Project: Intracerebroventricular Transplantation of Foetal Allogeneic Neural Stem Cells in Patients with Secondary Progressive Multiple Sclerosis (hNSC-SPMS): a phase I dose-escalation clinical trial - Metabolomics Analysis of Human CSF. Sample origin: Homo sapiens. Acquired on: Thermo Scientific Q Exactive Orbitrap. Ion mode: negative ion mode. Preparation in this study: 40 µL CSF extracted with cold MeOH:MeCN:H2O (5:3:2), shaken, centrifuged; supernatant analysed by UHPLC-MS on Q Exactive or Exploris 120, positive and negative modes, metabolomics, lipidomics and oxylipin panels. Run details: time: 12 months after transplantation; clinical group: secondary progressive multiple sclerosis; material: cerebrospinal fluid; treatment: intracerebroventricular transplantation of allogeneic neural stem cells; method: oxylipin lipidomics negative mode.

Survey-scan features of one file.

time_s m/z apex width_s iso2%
57 126.8799 5.2e4 15 -
57 154.8977 5.0e4 11 -
57 196.0724 3.4e4 3 -
58 207.8365 5.7e4 10 -
58 142.0653 5.5e4 4 -
58 170.9435 3.7e4 10 -
58 129.8699 3.3e4 9 -
58 226.9972 2.8e4 33 -
58 198.0783 2.7e4 4 -
58 292.9871 5.2e4 11 -
58 363.8810 3.6e4 25 -
58 152.0708 3.0e4 70 -
59 208.9530 7.7e4 16 -
59 189.9565 7.5e4 60 -
59 180.0660 2.3e4 2 -
59 161.9613 1.7e5 48 -
59 287.9418 5.5e4 44 -
59 210.9503 2.7e4 3 -
59 551.1485 2.6e4 4 -
59 186.8651 2.4e4 5 -
59 245.9469 1.4e5 39 -
59 341.9084 3.7e4 48 -
59 363.8905 2.9e4 15 -
59 147.9567 2.5e4 6 -
59 125.8982 2.4e4 6 -
60 223.9178 2.8e4 4 -
60 291.8855 7.1e4 4 -
60 316.9482 7.0e4 28 -
60 225.9155 6.2e4 34 -
60 183.8973 5.2e4 35 -
60 139.9071 4.6e4 42 -
60 213.0490 4.3e4 19 -
60 112.0504 4.2e4 66 -
60 411.9593 3.8e4 3 -
60 150.9880 3.6e4 3 -
60 240.9288 2.9e4 9 -
61 167.0195 1.6e5 4 -
61 293.8829 5.2e4 2 -
61 585.9819 3.5e4 14 -
61 125.8992 2.9e4 5 -
61 297.9185 2.9e4 5 -
61 280.9895 1.2e5 23 -
61 200.9487 4.9e4 46 -
61 213.0254 4.4e4 3 -
61 660.0014 2.4e4 5 -
61 248.9606 1.2e5 31 -
61 267.9291 1.2e5 39 -
61 205.8394 5.4e4 11 -
61 180.8990 4.9e4 44 -
61 119.0601 4.0e4 14 -
61 447.8942 3.5e4 27 -
61 244.8977 2.8e4 8 -
61 319.8726 2.5e4 4 -
61 182.8999 2.5e4 3 -
61 661.9984 2.5e4 4 -
61 189.8539 2.2e4 2 -
61 189.8633 2.1e4 3 -
62 164.9265 1.3e5 158 -
62 290.9403 6.6e4 36 -
62 240.0642 4.7e4 20 -
62 136.9088 4.3e4 37 -
62 259.9467 3.1e4 22 -
62 587.9790 2.9e4 9 -
62 310.9313 2.8e4 45 -
62 335.9167 9.9e4 32 -
62 136.8936 6.1e4 34 -
62 137.8914 2.7e4 25 -
62 261.1358 2.5e4 6 -
62 215.8684 2.4e4 3 -
63 357.9245 1.2e5 33 -
63 164.9304 2.2e4 4 -
63 151.0697 2.2e4 3 -
63 273.1460 6.0e4 4 -
63 348.9766 2.7e4 2 -
63 384.9353 2.6e4 5 -
63 297.9014 2.6e4 2 -
63 403.9042 2.5e4 5 -
63 243.1250 2.4e4 5 -
63 316.0748 2.3e4 2 -
63 396.8911 2.2e4 4 -
63 379.9065 5.5e4 31 -
63 488.8699 2.5e4 3 -
63 254.9171 2.4e4 3 -
64 173.0814 1.0e5 8 -
64 158.0815 8.2e4 5 -
64 171.0114 7.5e4 4 -
64 397.8889 3.7e4 34 -
64 383.1930 3.1e4 3 -
64 151.0504 1.3e5 67 -
64 297.2441 2.3e4 3 -
64 249.1358 2.3e4 3 -
65 262.9457 2.9e4 15 -
65 286.9698 2.6e4 29 -
65 210.9488 2.3e4 2 -
66 361.9947 1.4e5 4 -
66 247.0137 1.3e5 4 -
66 206.9513 1.1e5 5 -
66 209.9496 1.0e5 4 -
66 175.9882 5.7e4 4 -
66 441.9350 4.6e4 3 -
66 331.0650 3.6e4 3 -
66 199.9778 3.4e4 4 -
66 310.9894 3.3e4 3 -
66 353.0470 3.1e4 2 -
66 251.9494 2.8e4 2 -
66 435.0824 2.3e4 7 -
66 383.9766 2.2e5 4 -
66 237.0145 1.1e5 3 -
66 216.9803 7.4e4 4 -
66 321.0183 6.3e4 4 -
66 241.0846 6.2e4 3 -
66 288.0307 6.1e4 3 -
66 236.9848 5.7e4 4 -
66 261.9783 5.6e4 4 -
66 451.9643 5.5e4 4 -
66 237.0051 5.1e4 3 -
66 315.0602 4.9e4 3 -
66 253.0308 4.2e4 4 -
66 227.0535 3.9e4 4 -
66 389.0060 3.4e4 3 -
66 325.0885 3.2e4 2 -
66 202.0329 3.0e4 3 -
66 207.0252 2.8e4 2 -
66 241.9207 2.8e4 2 -
66 378.9769 2.5e4 2 -
66 172.9902 8.1e4 6 -
66 243.0848 7.9e4 4 -
66 259.9991 5.9e4 4 -
66 219.9786 5.6e4 4 -
66 315.0015 3.4e4 3 -
66 205.0296 3.2e4 3 -
66 211.9467 3.1e4 3 -
66 188.9857 2.4e4 5 -
66 211.1086 2.2e4 3 -
67 141.0547 2.1e4 4 -
67 196.9713 2.1e4 3 -
67 129.0449 2.3e4 7 -
67 168.0659 2.2e4 8 -
67 181.0613 2.1e4 18 -
67 108.0554 2.1e4 5 -
67 269.1009 4.2e4 4 -
67 137.0234 4.0e4 10 -
67 213.0776 2.5e4 16 -
68 172.0510 2.4e4 2 -
68 188.0924 2.3e4 3 -
68 254.9266 4.2e4 46 -
68 195.0771 3.8e4 64 -
68 198.0781 2.9e4 12 -
68 218.1045 2.7e4 9 -
68 176.0460 2.6e4 5 -
68 214.0734 2.6e4 5 -
68 226.9659 2.5e4 24 -
68 191.0566 2.3e4 6 -
68 200.0936 2.1e4 5 -
69 131.0352 1.0e5 17 -
69 186.9289 5.1e4 47 -
69 190.0729 2.7e4 7 -
69 427.2189 2.6e4 2 -
69 164.0822 1.7e5 69 -
69 263.1041 1.2e5 7 -
69 244.1204 2.8e4 14 -
69 116.0342 2.4e4 3 -
69 251.1152 2.4e4 5 -
69 228.0890 2.4e4 4 -
69 121.0589 2.2e4 6 -
69 151.0697 2.1e4 11 -
69 122.0712 2.1e4 11 -
69 189.0112 2.1e4 4 -
69 219.8454 2.0e4 8 -
69 187.0138 7.2e4 10 -
69 134.0461 5.9e4 88 -
69 156.9585 5.0e4 47 -
69 231.0886 2.3e4 11 -
69 232.1202 2.3e4 16 -
69 148.9488 2.2e4 5 -
69 241.1091 2.2e4 5 -
69 118.9316 2.1e4 5 -
70 244.9976 5.1e4 5 -
70 551.1484 2.6e4 2 -
70 227.0934 2.4e4 7 -
70 223.1198 2.2e4 5 -
70 132.0444 2.0e4 3 -
70 179.0708 2.3e4 4 -
71 131.0350 1.0e5 3 -
71 123.0552 2.0e5 75 -
71 197.9019 3.6e4 29 -
71 254.9171 2.3e4 26 -
71 136.9314 3.6e4 61 -
71 172.0509 2.3e4 3 -
71 280.9113 2.0e4 3 -
72 141.0548 2.3e4 4 -
72 137.0710 1.6e5 76 -
72 216.8535 2.1e4 3 -
73 261.9144 4.2e4 72 -
73 242.0553 2.6e4 11 -
73 225.0075 2.5e5 7 -
73 139.0158 2.3e4 15 -
73 271.2283 2.2e4 8 -
73 241.0691 4.5e4 11 -
73 226.0068 3.7e4 9 -
